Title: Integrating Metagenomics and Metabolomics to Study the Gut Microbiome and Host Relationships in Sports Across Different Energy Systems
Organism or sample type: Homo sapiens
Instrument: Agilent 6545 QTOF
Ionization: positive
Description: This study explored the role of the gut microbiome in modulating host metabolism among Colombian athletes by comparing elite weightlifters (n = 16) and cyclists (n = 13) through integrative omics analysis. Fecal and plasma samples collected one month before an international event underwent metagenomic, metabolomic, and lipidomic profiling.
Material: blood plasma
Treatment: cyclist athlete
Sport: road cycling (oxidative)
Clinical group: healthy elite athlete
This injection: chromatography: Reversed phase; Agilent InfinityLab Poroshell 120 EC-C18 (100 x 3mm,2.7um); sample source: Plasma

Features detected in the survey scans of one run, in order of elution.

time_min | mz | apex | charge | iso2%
13.86 | 920.455 | 2.3e3 | - | -
13.86 | 717.590 | 1.8e3 | - | -
13.86 | 794.525 | 1.8e3 | 1 | -
13.86 | 825.553 | 1.4e3 | - | -
13.88 | 821.529 | 2.4e3 | - | -
13.88 | 502.321 | 2.1e3 | - | -
13.88 | 337.202 | 1.5e3 | - | -
13.88 | 922.467 | 1.4e3 | - | -
13.88 | 866.529 | 1.3e3 | - | -
13.88 | 866.496 | 1.2e3 | - | -
13.88 | 437.347 | 1.1e3 | - | -
13.88 | 836.650 | 1.1e3 | - | -
13.90 | 300.290 | 6.7e3 | - | -
13.90 | 507.273 | 6.3e3 | - | -
13.90 | 523.246 | 5.0e3 | - | -
13.90 | 614.485 | 1.5e3 | - | -
13.90 | 865.529 | 1.4e3 | - | -
13.90 | 101.948 | 1.4e3 | - | -
13.90 | 489.356 | 1.3e3 | - | -
13.90 | 437.194 | 1.3e3 | - | -
13.90 | 948.472 | 1.2e3 | - | -
13.91 | 816.637 | 1.8e3 | 1 | -
13.91 | 102.955 | 1.6e3 | - | -
13.91 | 678.508 | 1.5e3 | - | -
13.91 | 817.593 | 1.4e3 | - | -
13.91 | 858.495 | 1.4e3 | - | -
13.91 | 750.542 | 1.1e3 | - | -
13.91 | 898.461 | 1.1e3 | - | -
13.91 | 467.372 | 1.1e3 | - | -
13.91 | 826.549 | 1.1e3 | - | -
13.93 | 465.358 | 2.3e3 | - | -
13.93 | 733.611 | 1.9e3 | - | -
13.93 | 750.502 | 1.9e3 | - | -
13.93 | 886.504 | 1.7e3 | - | -
13.93 | 230.249 | 1.2e3 | - | -
13.93 | 448.350 | 1.1e3 | - | -
13.95 | 406.330 | 2.7e3 | - | -
13.95 | 273.186 | 2.5e3 | - | -
13.95 | 909.511 | 1.8e3 | - | -
13.95 | 91.940 | 1.3e3 | - | -
